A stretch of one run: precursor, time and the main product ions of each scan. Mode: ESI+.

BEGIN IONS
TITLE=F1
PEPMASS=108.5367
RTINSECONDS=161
98.5116 999
97.5111 345
97.9336 345
96.0094 309
91.0061 41
END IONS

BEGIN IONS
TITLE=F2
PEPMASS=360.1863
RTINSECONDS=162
163.0724 999
133.0693 450
181.0471 418
103.0770 411
167.0737 392
341.0641 372
220.8761 359
315.1083 340
357.9838 327
123.0406 320
END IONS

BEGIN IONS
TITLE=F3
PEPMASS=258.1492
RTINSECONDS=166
139.1100 999
130.0493 839
86.0979 613
133.0900 556
175.0210 519
154.1276 500
147.0813 490
165.0960 471
111.0804 453
177.0915 368
END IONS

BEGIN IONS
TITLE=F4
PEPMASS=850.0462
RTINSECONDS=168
807.9924 999
605.2188 615
245.9398 546
850.0551 538
247.9463 521
253.1728 478
336.9902 478
521.9772 478
378.9806 470
807.8681 461
END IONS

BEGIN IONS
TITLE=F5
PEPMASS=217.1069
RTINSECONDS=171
217.1042 999
173.0796 784
155.0708 426
183.1045 297
105.0318 250
111.0455 220
129.0527 220
199.0978 207
170.0755 194
160.0623 185
END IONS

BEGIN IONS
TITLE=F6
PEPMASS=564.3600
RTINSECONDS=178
548.3228 999
564.3655 654
219.1160 527
283.1488 527
157.9866 500
549.3687 481
395.4876 472
193.0405 463
305.0414 463
397.0388 463
END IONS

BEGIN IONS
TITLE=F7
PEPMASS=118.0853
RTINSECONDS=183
118.0855 999
103.8778 161
END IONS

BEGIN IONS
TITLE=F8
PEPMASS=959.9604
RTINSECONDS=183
959.9515 999
957.9987 500
873.0403 419
476.9493 412
556.9615 391
812.7350 351
633.3518 331
226.0946 324
285.1124 324
461.9866 317
END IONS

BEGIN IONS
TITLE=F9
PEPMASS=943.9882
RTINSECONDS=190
943.9892 999
367.2067 445
603.2066 376
699.3895 329
332.1615 285
181.0524 281
363.1362 277
365.1771 272
612.6518 264
346.1676 246
END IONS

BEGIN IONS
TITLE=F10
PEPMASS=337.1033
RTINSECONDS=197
337.1059 999
225.1063 396
291.9772 396
113.0641 377
181.0498 358
119.0840 339
304.7915 314
319.2719 295
225.0138 232
319.2044 226
END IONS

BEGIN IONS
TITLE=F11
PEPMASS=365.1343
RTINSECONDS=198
365.1347 999
160.9967 754
341.0421 636
173.1562 518
282.8946 509
363.2214 481
363.3257 409
260.9526 400
110.9958 363
273.1468 336
END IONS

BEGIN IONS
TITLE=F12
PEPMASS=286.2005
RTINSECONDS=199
286.2045 999
144.1059 394
227.1329 367
135.0788 316
107.0502 298
193.0902 266
85.0240 257
254.0910 183
184.1685 174
251.1998 160
END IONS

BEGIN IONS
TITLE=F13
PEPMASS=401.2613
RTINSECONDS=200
221.1392 999
384.7376 745
341.1889 720
393.7658 639
297.1870 590
362.8939 532
393.2374 532
392.7390 524
384.2265 508
392.7724 500
END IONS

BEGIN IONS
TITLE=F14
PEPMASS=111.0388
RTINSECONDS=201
87.0061 999
79.0244 819
78.0010 755
99.0167 457
108.0997 372
END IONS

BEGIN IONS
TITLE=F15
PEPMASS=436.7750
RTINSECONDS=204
181.0501 999
133.0840 908
265.1625 851
233.0754 570
280.1264 549
243.1494 520
89.0602 443
168.1084 443
221.1345 443
164.0983 436
END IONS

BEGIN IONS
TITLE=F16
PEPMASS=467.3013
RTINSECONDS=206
89.0597 999
450.2677 959
133.0838 773
243.1568 766
461.2588 753
458.7898 686
265.1697 633
177.1116 579
261.1709 493
459.2804 480
END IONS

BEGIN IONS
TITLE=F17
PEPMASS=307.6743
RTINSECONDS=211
127.0730 999
217.0668 911
211.1851 847
219.1571 822
171.1191 771
253.1380 771
299.6707 771
196.9935 746
184.1199 734
289.1375 708
END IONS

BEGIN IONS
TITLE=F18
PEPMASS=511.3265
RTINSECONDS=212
502.8073 999
221.1353 632
133.0881 500
511.3278 482
507.5066 460
503.3135 433
503.8225 402
102.0663 398
494.8109 393
321.9341 371
END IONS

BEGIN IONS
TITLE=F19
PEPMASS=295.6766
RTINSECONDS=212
207.1573 999
105.0705 392
162.0252 359
277.2126 359
294.1686 348
116.0192 342
76.0210 337
179.0451 337
95.0874 326
271.0481 309
END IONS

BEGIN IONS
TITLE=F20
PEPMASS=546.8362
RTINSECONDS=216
177.1075 999
315.1189 500
427.1418 493
234.1458 448
232.9488 441
102.0683 422
102.9438 409
455.2772 383
526.9907 376
124.0814 363
END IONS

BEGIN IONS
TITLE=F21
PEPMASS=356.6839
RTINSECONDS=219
104.1049 999
184.0709 910
347.6806 694
230.8449 364
213.0555 354
304.1670 354
300.1320 344
185.0139 340
104.0683 335
185.0725 330
END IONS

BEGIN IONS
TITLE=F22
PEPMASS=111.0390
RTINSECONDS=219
87.0023 999
91.0289 715
99.0105 553
100.8769 161
END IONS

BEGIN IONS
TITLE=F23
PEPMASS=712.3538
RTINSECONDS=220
712.3501 999
184.0714 640
475.1015 460
508.9746 453
598.2723 429
183.0587 414
254.1765 406
488.9933 406
595.1830 382
710.3576 382
END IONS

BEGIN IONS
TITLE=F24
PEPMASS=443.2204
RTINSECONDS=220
329.1157 999
331.1328 696
443.2186 455
189.0346 327
130.0641 280
145.0621 241
401.0177 241
207.1431 233
296.8753 233
168.1032 218
END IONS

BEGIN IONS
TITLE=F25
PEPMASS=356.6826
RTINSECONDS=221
184.0712 999
313.2026 610
258.1128 483
149.0953 456
339.1798 456
312.8892 389
198.1504 375
347.6784 369
169.0142 349
197.0466 349
END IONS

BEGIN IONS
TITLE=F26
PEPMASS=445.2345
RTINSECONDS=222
331.1315 999
445.2380 758
329.1088 492
347.6599 476
443.3089 430
191.0763 384
167.0601 374
229.1055 369
170.9581 343
210.0918 338
END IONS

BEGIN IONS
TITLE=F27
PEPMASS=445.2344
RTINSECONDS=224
445.2320 999
331.1343 663
371.0852 640
96.0542 632
335.2155 531
171.1192 507
226.0617 507
275.0887 468
322.8658 468
247.1585 460
END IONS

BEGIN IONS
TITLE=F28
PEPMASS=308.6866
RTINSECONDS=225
162.0199 999
179.0461 570
307.1629 483
85.0296 407
165.0296 402
125.1065 391
257.1664 369
272.1949 369
237.1056 331
291.1896 315
END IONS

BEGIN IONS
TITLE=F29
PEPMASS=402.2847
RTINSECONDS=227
402.2845 999
400.2728 218
386.1933 144
254.1100 140
121.0706 134
145.0529 134
183.1367 117
205.1907 115
213.1106 115
119.0818 113
END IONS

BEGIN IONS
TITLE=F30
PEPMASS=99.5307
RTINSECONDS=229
88.0189 999
79.0202 942
82.0157 714
91.0270 714
97.0269 638
END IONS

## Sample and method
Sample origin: Homo sapiens
Mass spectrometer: maXis
Sample: material: skin swab, Armpit; method: C18 positive ESI, maXis Q-TOF; treatment: personal products resumed; time: week 8; clinical group: healthy
Title: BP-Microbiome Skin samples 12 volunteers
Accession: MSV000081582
